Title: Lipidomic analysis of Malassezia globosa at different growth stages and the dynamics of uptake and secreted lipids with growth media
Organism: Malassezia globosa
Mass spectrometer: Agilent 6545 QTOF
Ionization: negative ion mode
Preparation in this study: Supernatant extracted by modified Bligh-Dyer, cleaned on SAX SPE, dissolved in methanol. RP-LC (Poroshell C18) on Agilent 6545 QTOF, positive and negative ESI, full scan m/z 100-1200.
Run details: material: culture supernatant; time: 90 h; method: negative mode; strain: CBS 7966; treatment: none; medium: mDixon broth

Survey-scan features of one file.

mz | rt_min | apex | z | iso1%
982.990 | 1.96 | 2.5e3 | - | -
163.907 | 1.98 | 1.2e3 | - | -
109.041 | 1.99 | 2.0e3 | - | -
314.243 | 2.00 | 1.8e3 | - | -
321.212 | 2.02 | 2.5e3 | - | -
275.169 | 2.02 | 2.4e3 | - | -
713.519 | 2.02 | 2.0e3 | - | -
504.300 | 2.02 | 1.9e3 | - | -
440.301 | 2.02 | 1.8e3 | - | -
714.524 | 2.02 | 1.6e3 | - | -
381.247 | 2.02 | 1.1e3 | - | -
526.300 | 2.02 | 1.0e3 | - | -
470.273 | 2.02 | 1.0e3 | - | -
157.016 | 2.02 | 9.7e2 | - | -
498.290 | 2.02 | 2.5e3 | 1 | 48
829.594 | 2.02 | 2.0e3 | - | -
1253.864 | 2.02 | 1.8e3 | 1 | 71
555.297 | 2.02 | 1.8e3 | - | -
851.570 | 2.02 | 1.7e3 | - | -
533.294 | 2.02 | 1.6e3 | - | -
553.299 | 2.02 | 1.6e3 | - | -
549.301 | 2.02 | 1.4e3 | - | -
1252.865 | 2.02 | 1.3e3 | - | -
849.570 | 2.02 | 1.3e3 | - | -
469.285 | 2.02 | 1.2e3 | - | -
831.560 | 2.02 | 1.2e3 | 1 | 76
1628.093 | 2.02 | 1.2e3 | 1 | 98
441.255 | 2.02 | 1.2e3 | - | -
525.154 | 2.02 | 1.1e3 | - | -
689.447 | 2.02 | 1.1e3 | 1 | 69
207.012 | 2.02 | 9.5e2 | - | -
1213.820 | 2.03 | 2.5e3 | 1 | 77
478.304 | 2.03 | 2.0e3 | - | -
491.183 | 2.03 | 1.9e3 | 1 | 27
577.303 | 2.03 | 1.4e3 | - | -
525.287 | 2.03 | 1.4e3 | - | -
298.158 | 2.03 | 1.2e3 | - | -
497.296 | 2.03 | 1.1e3 | - | -
448.308 | 2.03 | 1.1e3 | - | -
548.308 | 2.03 | 1.1e3 | - | -
845.500 | 2.03 | 1.0e3 | 1 | 84
506.296 | 2.03 | 2.5e3 | - | -
489.185 | 2.03 | 2.3e3 | - | -
791.566 | 2.03 | 2.2e3 | 1 | 56
327.184 | 2.03 | 2.1e3 | 1 | 31
303.201 | 2.03 | 1.8e3 | - | -
532.296 | 2.03 | 1.7e3 | - | -
477.285 | 2.03 | 1.6e3 | - | -
462.292 | 2.03 | 1.6e3 | - | -
854.584 | 2.03 | 1.4e3 | 1 | 60
123.012 | 2.03 | 1.4e3 | - | -
491.212 | 2.03 | 1.3e3 | - | -
880.582 | 2.03 | 1.3e3 | - | -
511.294 | 2.03 | 1.3e3 | - | -
425.259 | 2.03 | 1.2e3 | - | -
497.291 | 2.03 | 1.2e3 | - | -
405.277 | 2.03 | 1.1e3 | - | -
1235.809 | 2.03 | 1.0e3 | 1 | 65
1219.836 | 2.04 | 1.9e3 | 1 | 68
368.245 | 2.04 | 1.6e3 | - | -
850.571 | 2.04 | 1.4e3 | - | -
835.573 | 2.04 | 1.3e3 | - | -
667.463 | 2.04 | 1.3e3 | - | -
541.300 | 2.04 | 1.1e3 | - | -
529.306 | 2.04 | 1.1e3 | - | -
431.267 | 2.04 | 1.1e3 | - | -
879.582 | 2.04 | 1.1e3 | - | -
1223.850 | 2.04 | 1.1e3 | 1 | 68
130.996 | 2.04 | 1.0e3 | - | -
527.150 | 2.04 | 1.0e3 | - | -
514.330 | 2.04 | 1.0e3 | 1 | 45
576.301 | 2.04 | 1.0e3 | - | -
451.291 | 2.04 | 9.6e2 | - | -
528.346 | 2.04 | 9.4e2 | - | -
353.218 | 2.04 | 9.4e2 | - | -
381.233 | 2.04 | 2.3e3 | - | -
826.590 | 2.04 | 1.9e3 | - | -
580.301 | 2.04 | 1.7e3 | 1 | 61
1209.856 | 2.04 | 1.5e3 | 1 | 58
395.264 | 2.04 | 1.4e3 | - | -
266.152 | 2.04 | 1.4e3 | - | -
527.300 | 2.04 | 1.4e3 | - | -
477.307 | 2.04 | 1.2e3 | - | -
382.237 | 2.04 | 9.7e2 | - | -
511.302 | 2.04 | 9.5e2 | - | -
524.289 | 2.04 | 9.4e2 | - | -
518.350 | 2.05 | 2.5e3 | 1 | 37
457.275 | 2.05 | 2.3e3 | - | -
881.580 | 2.05 | 1.5e3 | - | -
554.301 | 2.05 | 1.0e3 | - | -
397.228 | 2.05 | 2.0e3 | - | -
313.169 | 2.05 | 1.5e3 | - | -
464.293 | 2.05 | 1.2e3 | - | -
115.920 | 2.05 | 1.1e3 | - | -
476.264 | 2.06 | 1.4e3 | - | -
449.246 | 2.07 | 1.5e3 | - | -
542.296 | 2.07 | 1.4e3 | - | -
369.265 | 2.07 | 1.1e3 | - | -
524.307 | 2.07 | 9.3e2 | - | -
515.277 | 2.08 | 1.2e3 | - | -
593.294 | 2.08 | 1.1e3 | - | -
107.025 | 2.08 | 1.6e3 | - | -
496.286 | 2.08 | 1.4e3 | - | -
121.041 | 2.08 | 1.0e3 | - | -
343.286 | 2.09 | 1.8e3 | - | -
574.303 | 2.09 | 1.2e3 | 1 | 49
523.304 | 2.09 | 2.4e3 | - | -
134.036 | 2.09 | 9.4e2 | - | -
146.965 | 2.14 | 1.1e3 | - | -
134.878 | 2.15 | 1.0e3 | - | -
171.831 | 2.15 | 1.9e3 | - | -
447.313 | 2.18 | 2.0e3 | - | -
130.996 | 2.18 | 9.8e2 | - | -
105.017 | 2.19 | 1.2e3 | - | -
223.798 | 2.20 | 2.1e3 | - | -
177.016 | 2.20 | 1.2e3 | - | -
255.234 | 2.23 | 9.4e2 | - | -
247.024 | 2.23 | 1.1e3 | - | -
225.795 | 2.24 | 1.1e3 | - | -
182.988 | 2.24 | 9.9e2 | - | -
449.328 | 2.25 | 1.7e3 | 1 | 30
174.828 | 2.26 | 1.3e3 | - | -
105.017 | 2.27 | 9.6e2 | - | -
195.811 | 2.28 | 1.2e3 | - | -
141.020 | 2.29 | 1.0e3 | - | -
129.021 | 2.30 | 1.2e3 | - | -
130.017 | 2.32 | 2.4e3 | - | -
146.908 | 2.33 | 1.1e3 | - | -
180.923 | 2.34 | 1.1e3 | - | -
174.024 | 2.36 | 9.9e2 | - | -
248.025 | 2.37 | 9.4e2 | - | -
132.021 | 2.39 | 9.7e2 | - | -
146.962 | 2.40 | 9.9e2 | - | -
179.014 | 2.40 | 1.2e3 | - | -
148.008 | 2.40 | 9.4e2 | - | -
271.229 | 2.43 | 1.5e3 | - | -
116.025 | 2.43 | 1.3e3 | - | -
243.198 | 2.43 | 2.0e3 | - | -
249.022 | 2.44 | 1.2e3 | - | -
419.282 | 2.44 | 2.2e3 | 1 | 25
146.965 | 2.45 | 1.1e3 | - | -
417.267 | 2.47 | 1.4e3 | - | -
182.989 | 2.47 | 1.2e3 | - | -
171.831 | 2.48 | 1.5e3 | - | -
161.004 | 2.48 | 9.4e2 | - | -
334.239 | 2.50 | 1.4e3 | - | -
249.021 | 2.50 | 1.0e3 | - | -
114.936 | 2.51 | 1.0e3 | - | -
295.229 | 2.54 | 1.5e3 | - | -
130.996 | 2.54 | 1.3e3 | - | -
197.807 | 2.56 | 9.7e2 | - | -
419.282 | 2.58 | 1.8e3 | - | -
107.025 | 2.58 | 1.5e3 | - | -
221.800 | 2.59 | 1.3e3 | - | -
201.024 | 2.59 | 1.2e3 | - | -
1055.865 | 2.62 | 1.2e3 | - | -
255.233 | 2.64 | 1.1e3 | - | -
135.005 | 2.66 | 1.0e3 | - | -
243.197 | 2.67 | 1.2e3 | - | -
220.027 | 2.68 | 1.1e3 | - | -
157.871 | 2.69 | 1.2e3 | - | -
167.836 | 2.70 | 1.7e3 | - | -
298.240 | 2.70 | 1.6e3 | - | -
360.256 | 2.70 | 1.4e3 | - | -
854.580 | 2.71 | 2.6e3 | 1 | 58
295.229 | 2.71 | 1.0e3 | - | -
121.041 | 2.73 | 1.0e3 | - | -
1053.866 | 2.74 | 1.3e3 | - | -
176.020 | 2.74 | 9.4e2 | - | -
202.019 | 2.76 | 1.9e3 | - | -
219.029 | 2.78 | 1.1e3 | - | -
127.897 | 2.82 | 1.0e3 | - | -
121.041 | 2.82 | 9.4e2 | - | -
447.277 | 2.85 | 1.2e3 | - | -
109.041 | 2.86 | 1.4e3 | - | -
534.290 | 2.86 | 1.2e3 | - | -
119.025 | 2.87 | 1.3e3 | - | -
861.550 | 2.87 | 1.3e3 | 1 | 61
265.149 | 2.87 | 1.2e3 | - | -
299.243 | 2.87 | 1.1e3 | - | -
718.528 | 2.87 | 1.0e3 | 1 | 51
506.300 | 2.87 | 9.8e2 | - | -
420.324 | 2.87 | 2.1e3 | 1 | 17
457.256 | 2.87 | 1.9e3 | 1 | 27
507.296 | 2.87 | 1.7e3 | 1 | 53
535.289 | 2.87 | 1.2e3 | 1 | 32
462.292 | 2.87 | 1.2e3 | - | -
293.178 | 2.87 | 1.1e3 | - | -
139.007 | 2.87 | 9.8e2 | - | -
533.275 | 2.88 | 2.3e3 | - | -
580.123 | 2.88 | 1.8e3 | 1 | 50
421.228 | 2.88 | 1.6e3 | 1 | 22
157.016 | 2.88 | 1.5e3 | - | -
532.296 | 2.88 | 1.0e3 | - | -
456.263 | 2.89 | 1.7e3 | - | -
362.238 | 2.89 | 1.1e3 | - | -
482.275 | 2.89 | 1.1e3 | - | -
297.245 | 2.89 | 1.5e3 | - | -
487.269 | 2.89 | 1.1e3 | - | -
146.965 | 2.91 | 1.0e3 | - | -
